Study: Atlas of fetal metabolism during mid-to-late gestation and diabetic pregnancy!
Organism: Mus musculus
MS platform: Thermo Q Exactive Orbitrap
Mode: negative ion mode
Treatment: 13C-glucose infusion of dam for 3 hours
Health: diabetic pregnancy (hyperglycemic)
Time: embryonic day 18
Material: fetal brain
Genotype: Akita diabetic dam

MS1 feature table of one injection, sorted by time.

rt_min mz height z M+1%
17.38 600.701 1.4e4 - -
17.38 648.699 1.3e4 - -
17.44 94.969 1.8e4 - -
17.44 724.611 1.8e4 - -
17.55 182.944 2.4e4 - -
17.61 184.968 2.8e4 - -
17.61 440.768 1.2e4 - -
17.67 183.030 8.8e4 - -
17.67 638.682 2.3e4 - -
17.67 182.940 1.9e4 - -
17.67 614.637 1.6e4 - -
17.67 325.183 1.6e4 - -
17.72 182.955 1.1e5 - -
17.72 182.980 3.9e4 - -
17.72 184.952 3.5e4 - -
17.72 584.689 1.9e4 - -
17.72 401.783 1.4e4 - -
17.78 314.850 3.3e4 - -
17.78 340.829 2.6e4 - -
17.78 380.821 2.1e4 - -
17.78 238.884 2.0e4 - -
17.78 392.773 1.8e4 - -
17.78 184.943 1.6e4 - -
17.78 117.953 1.5e4 - -
17.78 184.977 1.2e4 - -
17.84 396.795 2.0e4 - -
17.84 272.837 2.0e4 - -
17.84 354.818 1.5e4 - -
17.84 518.734 1.5e4 - -
17.84 498.736 1.5e4 - -
17.84 492.742 1.3e4 - -
17.84 94.954 1.3e4 - -
17.84 496.754 1.2e4 - -
17.89 336.808 2.4e4 - -
17.89 370.804 2.3e4 - -
17.89 294.851 2.1e4 - -
17.89 324.855 1.7e4 - -
17.89 190.891 1.7e4 - -
17.89 270.848 1.3e4 - -
17.95 254.862 5.9e4 - -
17.95 278.877 3.9e4 - -
17.95 298.876 3.1e4 - -
17.95 266.892 2.0e4 - -
17.95 482.761 1.4e4 - -
18.01 360.825 3.5e4 - -
18.01 376.799 3.4e4 - -
18.01 320.833 3.2e4 - -
18.01 442.768 1.9e4 - -
18.01 192.915 1.6e4 - -
18.01 338.844 1.6e4 - -
18.01 328.848 1.5e4 - -
18.01 354.830 1.5e4 - -
18.01 332.865 1.4e4 - -
18.07 210.925 6.6e4 - -
18.07 222.910 2.6e4 - -
18.07 256.863 2.0e4 - -
18.07 352.840 1.8e4 - -
18.07 408.806 1.7e4 - -
18.07 364.847 1.6e4 - -
18.07 308.881 1.5e4 - -
18.12 238.888 7.2e4 - -
18.12 270.892 6.7e4 - -
18.12 366.843 3.8e4 - -
18.12 282.902 2.4e4 - -
18.12 426.795 1.6e4 - -
18.12 386.825 1.4e4 - -
18.12 101.979 1.4e4 - -
18.12 310.885 1.2e4 - -
18.12 470.808 1.2e4 - -
18.18 244.905 1.4e5 - -
18.18 184.934 4.5e4 - -
18.18 370.852 3.1e4 - -
18.18 344.851 2.9e4 - -
18.18 330.859 2.8e4 - -
18.18 174.917 2.1e4 - -
18.18 117.927 2.0e4 - -
18.18 195.905 1.7e4 - -
18.18 240.889 1.7e4 - -
18.18 146.965 1.6e4 - -
18.18 432.814 1.6e4 - -
18.18 178.902 1.4e4 - -
18.18 287.992 1.4e4 - -
18.24 304.860 2.4e4 - -
18.24 392.833 2.2e4 - -
18.24 250.918 2.2e4 - -
18.24 292.874 1.9e4 - -
18.24 103.997 1.7e4 - -
18.24 184.925 1.2e4 - -
18.30 310.877 5.4e4 - -
18.30 350.869 2.0e4 - -
18.30 322.870 1.7e4 - -
18.30 327.984 1.5e4 - -
18.30 94.982 1.3e4 - -
18.42 430.818 1.6e4 - -
18.48 184.967 1.1e5 - -
18.48 182.896 7.3e4 - -
18.53 188.938 1.8e5 - -
18.60 228.931 9.8e4 - -
18.60 224.914 2.0e4 - -
18.60 171.959 1.3e4 - -
18.65 162.959 2.3e4 - -
18.65 334.894 1.7e4 - -
18.65 184.943 1.2e4 - -
18.71 206.949 6.7e4 - -
18.71 200.956 6.1e4 - -
18.71 182.997 3.6e4 - -
18.71 312.901 1.6e4 - -
18.77 140.977 9.0e4 - -
18.77 316.892 1.4e4 - -
18.77 342.872 1.3e4 - -
18.83 266.929 2.6e4 - -
18.83 260.923 1.4e4 - -
18.83 118.008 1.3e4 - -
18.89 294.911 4.1e4 - -
18.89 294.903 3.7e4 - -
18.89 158.943 2.3e4 - -
18.94 123.945 2.8e4 - -
18.94 143.914 2.1e4 - -
19.00 182.897 8.6e4 - -
19.00 183.031 4.5e4 - -
19.07 376.859 3.8e4 - -
19.07 118.950 1.9e4 - -
19.12 182.938 1.0e5 - -
19.12 94.982 1.2e4 - -
19.18 336.867 3.6e4 - -
19.18 184.951 3.3e4 - -
19.18 234.932 2.2e4 - -
19.29 154.946 3.9e4 - -
19.29 320.890 1.9e4 - -
19.29 536.781 1.3e4 - -
19.36 288.886 1.8e4 - -
19.36 78.958 1.7e4 - -
19.47 182.935 1.5e5 - -
19.47 182.987 1.1e5 - -
19.47 182.993 5.7e4 - -
19.47 184.932 4.9e4 - -
19.47 184.990 2.8e4 - -
19.47 94.969 1.8e4 - -
19.53 234.944 3.5e4 - -
19.53 94.969 1.5e4 - -
19.53 394.859 1.5e4 - -
19.53 192.918 1.4e4 - -
19.58 254.918 1.9e5 - -
19.58 370.842 1.2e4 - -
19.64 183.030 1.0e5 - -
19.70 182.941 2.0e4 - -
19.70 296.882 1.6e4 - -
19.70 436.824 1.3e4 - -
19.76 74.992 6.2e4 - -
19.76 352.894 1.4e4 - -
19.82 184.952 3.2e4 - -
19.87 182.956 1.1e5 - -
19.87 354.878 7.3e4 1 18
19.87 182.946 4.7e4 - -
19.87 182.981 4.2e4 - -
19.87 160.963 2.7e4 - -
19.87 276.901 2.5e4 - -
19.87 184.943 1.6e4 - -
19.93 183.030 1.0e5 - -
19.93 300.903 1.5e4 - -
19.93 165.942 1.5e4 - -
19.93 184.937 1.2e4 - -
19.99 350.893 1.4e4 - -
20.04 183.028 1.1e5 - -
20.04 136.948 1.5e4 - -
20.04 300.916 1.3e4 - -
20.10 134.984 7.1e4 - -
20.16 332.895 4.9e4 - -
20.16 182.927 3.7e4 - -
20.16 254.930 2.7e4 - -
20.22 178.974 2.7e4 - -
20.22 182.924 1.7e4 - -
20.27 182.898 1.2e5 - -
20.27 314.885 1.1e5 - -
20.27 176.941 3.0e4 - -
20.27 315.884 2.2e4 - -
20.27 410.834 1.4e4 - -
20.33 184.985 3.3e4 - -
20.33 388.853 2.1e4 - -
20.33 150.937 1.7e4 - -
20.39 292.916 2.8e4 - -
20.39 133.017 1.9e4 - -
20.39 232.936 1.7e4 - -
20.39 94.969 1.6e4 - -
20.45 182.937 1.3e5 - -
20.45 184.932 4.4e4 - -
20.45 268.920 1.5e4 - -
20.45 94.982 1.3e4 - -
20.45 447.995 1.2e4 - -
20.50 182.896 8.3e4 - -
20.50 255.918 2.3e4 - -
20.50 194.963 2.1e4 - -
20.50 152.926 1.2e4 - -
20.55 120.971 1.9e5 - -
20.55 208.953 1.2e4 - -
20.61 182.990 1.5e5 - -
20.61 154.971 5.1e4 - -
20.67 194.951 1.4e5 - -
20.67 182.898 1.2e5 - -
20.67 182.987 1.1e5 - -
20.67 276.925 2.6e4 - -
20.67 256.915 1.7e4 - -
20.67 94.955 1.4e4 - -
20.67 216.915 1.4e4 - -
20.73 174.973 1.2e4 - -
20.79 198.948 2.2e4 - -
20.79 328.887 2.2e4 - -
20.84 251.946 3.7e4 - -
20.84 182.982 3.6e4 - -
20.90 182.955 1.1e5 - -
20.95 182.993 8.2e4 - -
20.95 182.979 4.5e4 - -
20.95 232.949 3.1e4 - -
20.95 184.977 1.5e4 - -
21.01 184.893 3.1e4 - -
21.01 154.946 2.8e4 - -
21.01 370.892 1.5e4 - -
21.07 183.031 8.7e4 - -
21.12 154.958 7.9e4 - -
21.12 184.934 4.1e4 - -
21.18 182.996 4.1e4 - -
21.18 372.875 2.5e4 - -
21.18 312.909 1.9e4 - -
21.30 182.927 3.3e4 - -
21.35 288.894 3.4e4 - -
21.46 184.951 3.4e4 - -
21.52 123.945 1.8e4 - -
21.52 173.969 1.7e4 - -
21.58 184.931 4.3e4 - -
21.58 184.986 3.9e4 - -
21.64 348.860 2.2e4 - -
21.64 96.959 1.5e4 - -
21.69 288.069 1.5e4 - -
21.69 183.002 1.3e4 - -
21.75 182.991 1.3e5 - -
21.75 182.938 1.2e5 - -
21.75 184.988 4.5e4 - -
21.75 184.925 1.5e4 - -
21.81 183.028 1.0e5 - -
21.81 152.982 3.2e4 - -
21.86 182.955 1.1e5 - -
21.86 182.899 7.3e4 - -
21.86 182.979 4.7e4 - -
21.86 182.998 2.8e4 - -
21.86 141.965 1.8e4 - -
21.92 252.943 3.1e4 - -
21.98 168.960 6.0e4 - -
22.03 272.916 2.0e4 - -
22.03 192.974 1.9e4 - -
22.03 168.947 1.4e4 - -
22.03 272.929 1.2e4 - -
22.15 245.977 2.1e4 - -
22.20 284.048 1.3e4 - -
22.26 176.935 3.7e4 - -
22.32 184.933 4.7e4 - -
22.32 212.949 2.6e4 - -
22.32 136.050 1.5e4 - -
22.43 182.955 1.2e5 - -
22.43 182.897 1.2e5 - -
22.43 184.952 3.1e4 - -
22.55 112.934 2.1e4 - -
22.55 113.034 1.4e4 - -
22.60 74.992 7.3e4 - -
22.60 243.980 5.9e4 - -
22.60 148.960 4.0e4 - -
22.60 76.990 1.6e4 - -
22.60 174.940 1.5e4 - -
22.66 140.964 1.3e5 - -
22.66 180.957 8.8e4 1 18
22.66 134.960 6.6e4 - -
22.66 114.950 5.9e4 - -
22.66 190.918 3.6e4 - -
22.66 256.890 3.6e4 - -
22.66 262.907 3.2e4 - -
22.66 188.953 3.1e4 - -
22.66 268.070 2.9e4 - -
22.66 158.975 2.3e4 - -
22.66 214.933 2.3e4 - -
22.66 306.896 2.2e4 - -
22.66 132.983 2.1e4 - -
22.66 142.962 1.9e4 - -
22.66 83.024 1.6e4 - -
22.66 172.975 1.5e4 - -
22.66 238.948 1.4e4 - -
22.66 240.021 1.2e4 - -
22.72 222.914 1.4e5 - -
22.72 166.956 7.7e4 - -
22.72 246.929 5.6e4 - -
22.72 328.878 2.8e4 - -
22.72 109.039 2.7e4 - -
22.72 305.994 2.4e4 - -
22.72 125.034 1.7e4 - -
22.72 206.936 1.6e4 - -
22.72 290.016 1.3e4 - -
22.77 182.898 1.1e5 - -
22.77 184.986 6.0e4 - -
22.77 312.010 4.4e4 - -
22.77 106.040 3.7e4 - -
22.77 377.982 2.0e4 - -
22.83 194.905 2.1e5 - -
22.83 183.030 1.2e5 - -
22.83 185.028 3.9e4 - -
22.83 272.018 3.4e4 - -
22.83 195.905 2.9e4 - -
22.83 117.927 2.6e4 - -
22.83 354.903 1.3e4 - -
22.88 325.183 2.2e5 1 18
22.88 182.935 1.8e5 - -
22.88 235.120 1.1e5 1 13
22.88 339.199 5.4e4 1 20
22.88 414.844 4.8e4 - -
22.88 221.154 3.5e4 - -
22.88 272.882 2.7e4 - -
22.88 184.943 1.9e4 - -
22.88 305.215 1.6e4 - -
22.88 436.825 1.6e4 - -
22.88 361.259 1.5e4 - -
22.88 372.914 1.5e4 - -
22.88 192.910 1.5e4 - -
22.88 257.239 1.4e4 - -
22.88 525.971 1.3e4 - -
22.94 406.901 2.1e5 1 20
22.94 154.946 1.6e5 - -
22.94 173.956 1.1e5 1 17
22.94 297.152 9.0e4 1 18
22.94 392.862 6.8e4 1 18
22.94 292.191 5.7e4 1 27
22.94 265.147 4.2e4 - -
22.94 490.872 3.1e4 - -
22.94 485.132 2.5e4 - -
22.94 492.870 2.4e4 - -
22.94 291.199 2.4e4 - -
22.94 276.196 2.3e4 - -
22.94 277.184 2.1e4 - -
22.94 253.144 1.9e4 - -
22.94 234.920 1.8e4 - -
22.94 235.133 1.7e4 - -
22.94 388.891 1.6e4 - -
22.94 207.138 1.6e4 - -
22.94 234.149 1.4e4 - -
22.94 520.808 1.3e4 - -
22.94 318.903 1.2e4 - -
23.00 232.924 1.5e5 - -
23.00 174.953 7.4e4 - -
23.00 182.980 5.5e4 - -
23.00 134.972 4.8e4 - -
23.00 189.130 4.4e4 - -
23.00 290.028 4.1e4 - -
23.00 184.895 3.2e4 - -
23.00 207.011 2.5e4 - -
23.00 156.954 2.3e4 - -
23.00 233.923 2.2e4 - -
23.00 499.148 2.0e4 - -
23.00 155.946 1.7e4 - -
23.00 498.827 1.7e4 - -
23.00 94.982 1.6e4 - -
23.00 488.875 1.6e4 - -
23.00 183.003 1.5e4 - -
23.00 292.891 1.4e4 - -
23.00 316.044 1.3e4 - -
23.00 166.060 1.3e4 - -
23.05 235.181 8.7e4 1 18
23.05 235.953 5.3e4 - -
23.05 208.934 4.8e4 - -
23.05 205.159 4.6e4 - -
23.05 194.939 4.2e4 - -
23.05 310.901 3.1e4 - -
23.05 160.075 2.4e4 - -
23.05 133.064 2.2e4 - -
23.05 247.181 2.2e4 - -
23.05 167.118 2.2e4 - -
23.05 278.187 2.1e4 - -
23.05 226.180 1.8e4 - -
23.05 210.931 1.6e4 - -
23.05 174.946 1.6e4 - -
23.05 420.853 1.5e4 - -
23.05 195.102 1.4e4 - -
23.05 496.836 1.2e4 - -
23.10 76.969 1.2e5 - -
23.10 96.976 8.5e4 - -
23.10 248.972 3.9e4 - -
23.10 123.901 3.2e4 - -
23.10 233.190 3.1e4 - -
23.10 158.910 2.8e4 - -
23.10 484.878 2.8e4 - -
23.10 105.934 2.4e4 - -
23.10 163.111 1.9e4 - -
23.10 166.029 1.7e4 - -
23.10 248.165 1.6e4 - -
23.10 313.930 1.4e4 - -
23.10 167.081 1.3e4 - -
23.10 360.887 1.3e4 - -
23.10 432.897 1.2e4 - -
23.16 185.026 4.7e4 - -
23.16 184.951 4.6e4 - -
23.16 160.910 2.6e4 - -
23.16 95.004 2.4e4 - -
23.16 94.969 2.3e4 - -
23.16 94.955 1.7e4 - -
23.16 175.023 1.5e4 - -
